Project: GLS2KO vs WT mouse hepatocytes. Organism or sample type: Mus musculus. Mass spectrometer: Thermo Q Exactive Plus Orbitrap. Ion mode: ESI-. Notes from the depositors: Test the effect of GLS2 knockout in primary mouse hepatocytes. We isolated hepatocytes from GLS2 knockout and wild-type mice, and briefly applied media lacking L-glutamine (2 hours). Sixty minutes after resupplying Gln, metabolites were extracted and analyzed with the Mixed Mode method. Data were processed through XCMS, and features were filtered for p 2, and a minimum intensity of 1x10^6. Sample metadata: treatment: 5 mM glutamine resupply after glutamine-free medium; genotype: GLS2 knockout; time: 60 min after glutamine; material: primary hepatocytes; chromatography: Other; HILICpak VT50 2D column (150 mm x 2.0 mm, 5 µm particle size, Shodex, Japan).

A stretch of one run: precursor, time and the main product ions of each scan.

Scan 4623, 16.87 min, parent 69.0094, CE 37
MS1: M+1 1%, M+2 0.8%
tall [above 30% of base peak]: [69.0094]
short [below 5%]: [51.0067 51.9281 59.0503 59.4010 59.5133]

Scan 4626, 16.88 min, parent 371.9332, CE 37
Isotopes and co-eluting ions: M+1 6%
tall [above 30% of base peak]: [126.9051]

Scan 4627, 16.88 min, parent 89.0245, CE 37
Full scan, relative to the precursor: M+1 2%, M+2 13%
tall [above 30% of base peak]: [70.9838 89.0245]
medium [5-30%]: [54.0660]

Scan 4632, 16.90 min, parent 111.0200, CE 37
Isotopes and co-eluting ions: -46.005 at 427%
tall [above 30% of base peak]: [56.5855 69.6382 96.4872 111.0200]

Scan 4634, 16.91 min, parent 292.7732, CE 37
tall [above 30% of base peak]: [126.9052 292.7735]

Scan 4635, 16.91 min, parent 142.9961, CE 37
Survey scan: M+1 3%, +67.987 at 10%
tall [above 30% of base peak]: [75.0088]
medium [5-30%]: [61.6266 72.4680 86.6408 113.8129 116.0258]

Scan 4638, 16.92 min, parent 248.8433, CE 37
tall [above 30% of base peak]: [98.9491]
medium [5-30%]: [112.9857 126.9051 248.8434]

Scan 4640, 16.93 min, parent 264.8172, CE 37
tall [above 30% of base peak]: [98.9490 126.9051]
medium [5-30%]: [55.9525 264.8185]
short [below 5%]: [125.8307]

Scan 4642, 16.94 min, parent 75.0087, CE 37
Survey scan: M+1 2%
tall [above 30% of base peak]: [75.0088]
medium [5-30%]: [72.9932]

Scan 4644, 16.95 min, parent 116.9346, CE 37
tall [above 30% of base peak]: [73.0295 90.0099 116.9349]
medium [5-30%]: [68.9387 99.0091]

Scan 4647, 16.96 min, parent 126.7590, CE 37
tall [above 30% of base peak]: [126.9051]
short [below 5%]: [127.0499]

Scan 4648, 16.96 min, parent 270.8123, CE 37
tall [above 30% of base peak]: [126.9051]

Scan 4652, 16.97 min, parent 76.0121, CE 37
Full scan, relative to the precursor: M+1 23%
tall [above 30% of base peak]: [76.0120]
medium [5-30%]: [63.0827]

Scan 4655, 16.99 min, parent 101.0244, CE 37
tall [above 30% of base peak]: [84.9512]

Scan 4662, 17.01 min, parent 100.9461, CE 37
tall [above 30% of base peak]: [100.9461]
short [below 5%]: [57.0343 84.9512]

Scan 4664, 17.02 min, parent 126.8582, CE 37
tall [above 30% of base peak]: [126.9051]
short [below 5%]: [127.0512]

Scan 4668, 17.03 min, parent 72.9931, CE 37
tall [above 30% of base peak]: [69.1143 72.9929]

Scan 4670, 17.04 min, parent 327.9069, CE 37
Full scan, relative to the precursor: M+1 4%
tall [above 30% of base peak]: [126.9051]

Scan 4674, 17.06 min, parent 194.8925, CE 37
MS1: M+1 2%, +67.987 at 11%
tall [above 30% of base peak]: [126.9052]
short [below 5%]: [194.8926]

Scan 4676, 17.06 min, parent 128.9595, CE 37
tall [above 30% of base peak]: [63.5563 75.4170 109.7772 119.4991]

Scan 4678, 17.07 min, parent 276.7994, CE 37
tall [above 30% of base peak]: [126.9050 276.7993]

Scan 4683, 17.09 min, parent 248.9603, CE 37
tall [above 30% of base peak]: [98.9489]
medium [5-30%]: [112.9855 126.9049]

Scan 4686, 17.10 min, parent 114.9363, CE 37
tall [above 30% of base peak]: [114.9364]
medium [5-30%]: [71.7535]
short [below 5%]: [50.1025 65.4958 71.7500 95.7770 109.4139]

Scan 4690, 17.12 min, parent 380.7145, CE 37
tall [above 30% of base peak]: [126.9052]
medium [5-30%]: [380.7149]

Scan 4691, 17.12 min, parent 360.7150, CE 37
tall [above 30% of base peak]: [126.9052 360.7157]
medium [5-30%]: [72.7771 282.9571]
short [below 5%]: [91.5570]

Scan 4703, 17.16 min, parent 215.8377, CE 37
tall [above 30% of base peak]: [126.9049 215.8378]
short [below 5%]: [57.0100 64.4969 72.5760 197.5087]

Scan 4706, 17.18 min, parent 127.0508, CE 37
tall [above 30% of base peak]: [126.9051]

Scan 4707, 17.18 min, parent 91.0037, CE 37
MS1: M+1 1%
tall [above 30% of base peak]: [71.2879 71.2916]
medium [5-30%]: [57.6940 62.9787 81.2538]

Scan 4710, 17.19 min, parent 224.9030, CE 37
tall [above 30% of base peak]: [126.9051]
medium [5-30%]: [71.3183]

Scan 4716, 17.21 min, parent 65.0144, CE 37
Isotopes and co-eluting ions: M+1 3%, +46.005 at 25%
tall [above 30% of base peak]: [65.0145]
medium [5-30%]: [64.0067]

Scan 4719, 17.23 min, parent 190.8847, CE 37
tall [above 30% of base peak]: [174.8900 190.8848]
short [below 5%]: [56.3196 72.3454 72.8839 73.2188 74.6616]

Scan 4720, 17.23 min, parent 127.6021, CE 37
tall [above 30% of base peak]: [50.5250 65.3705 82.5859 89.8567 92.0937 100.4930]

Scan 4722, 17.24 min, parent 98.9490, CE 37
tall [above 30% of base peak]: [98.9491]
short [below 5%]: [82.9542]

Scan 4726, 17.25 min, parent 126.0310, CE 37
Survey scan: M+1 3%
tall [above 30% of base peak]: [71.0374 126.0309]
medium [5-30%]: [54.6971 66.3760 75.7178 81.2388 83.8355 103.6515]

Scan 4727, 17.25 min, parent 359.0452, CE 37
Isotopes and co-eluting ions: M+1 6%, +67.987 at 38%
tall [above 30% of base peak]: [168.0278 359.0455]
medium [5-30%]: [100.0405]

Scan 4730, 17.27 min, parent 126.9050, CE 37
tall [above 30% of base peak]: [126.9051]

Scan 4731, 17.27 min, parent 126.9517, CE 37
tall [above 30% of base peak]: [126.9051]

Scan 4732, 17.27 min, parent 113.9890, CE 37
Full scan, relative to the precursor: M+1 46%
tall [above 30% of base peak]: [61.2197 65.7208 70.9593 75.0930 84.2922 88.5125 96.2761]

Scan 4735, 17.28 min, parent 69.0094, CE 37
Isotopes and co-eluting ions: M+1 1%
tall [above 30% of base peak]: [69.0094]
medium [5-30%]: [51.0066]
short [below 5%]: [59.4710 61.2885]

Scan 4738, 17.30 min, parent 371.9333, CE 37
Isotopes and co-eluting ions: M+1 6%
tall [above 30% of base peak]: [126.9050]

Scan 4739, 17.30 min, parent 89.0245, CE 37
tall [above 30% of base peak]: [70.9839 89.0244]
medium [5-30%]: [56.0530]

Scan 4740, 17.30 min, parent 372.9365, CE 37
tall [above 30% of base peak]: [126.9051]

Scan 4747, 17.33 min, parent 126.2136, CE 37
tall [above 30% of base peak]: [72.3554 78.9897 111.7002 126.2103]

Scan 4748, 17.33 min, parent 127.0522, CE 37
tall [above 30% of base peak]: [126.9050]

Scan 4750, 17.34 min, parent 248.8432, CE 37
tall [above 30% of base peak]: [98.9491]
medium [5-30%]: [126.9051 248.8434]
short [below 5%]: [168.0282]

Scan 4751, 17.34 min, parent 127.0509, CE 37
tall [above 30% of base peak]: [126.9051]
short [below 5%]: [127.0495]

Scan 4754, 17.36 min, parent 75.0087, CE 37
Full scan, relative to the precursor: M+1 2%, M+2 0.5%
tall [above 30% of base peak]: [75.0088]
medium [5-30%]: [72.9931]

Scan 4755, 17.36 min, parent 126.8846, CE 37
tall [above 30% of base peak]: [126.9051]
short [below 5%]: [127.0494]

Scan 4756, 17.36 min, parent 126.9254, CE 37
tall [above 30% of base peak]: [126.9051]
short [below 5%]: [127.0514]

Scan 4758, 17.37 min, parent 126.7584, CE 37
tall [above 30% of base peak]: [126.9051]
short [below 5%]: [127.0483]

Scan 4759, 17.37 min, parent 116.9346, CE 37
tall [above 30% of base peak]: [73.0294 116.9347]
medium [5-30%]: [64.9985 72.0173 72.0207 90.0098 92.1139 94.0124]

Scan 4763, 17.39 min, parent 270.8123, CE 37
tall [above 30% of base peak]: [126.9050]

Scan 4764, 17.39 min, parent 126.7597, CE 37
tall [above 30% of base peak]: [126.9051]
short [below 5%]: [127.0489]

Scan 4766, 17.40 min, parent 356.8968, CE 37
tall [above 30% of base peak]: [126.9049]
medium [5-30%]: [70.6630 70.6673]
short [below 5%]: [70.9153 72.4347 74.1818 74.5455 84.2442 84.5677 255.5170]

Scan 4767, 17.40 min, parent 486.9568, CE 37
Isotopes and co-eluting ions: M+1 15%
tall [above 30% of base peak]: [126.9050 359.0460]
medium [5-30%]: [72.0487 168.0287 295.9411]
short [below 5%]: [98.9950]

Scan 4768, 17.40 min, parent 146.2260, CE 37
tall [above 30% of base peak]: [102.0560 128.0353]

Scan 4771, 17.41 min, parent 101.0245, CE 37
tall [above 30% of base peak]: [84.9512]

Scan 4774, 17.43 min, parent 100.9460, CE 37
tall [above 30% of base peak]: [100.9461]
short [below 5%]: [84.9512]

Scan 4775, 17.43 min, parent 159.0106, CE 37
tall [above 30% of base peak]: [101.0052 159.0107]
medium [5-30%]: [72.0061]
short [below 5%]: [68.0594 119.9139 121.9111]

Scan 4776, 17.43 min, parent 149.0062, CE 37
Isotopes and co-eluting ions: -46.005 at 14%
tall [above 30% of base peak]: [57.0980 65.7710 68.0669 74.9230 76.5152 109.5353]
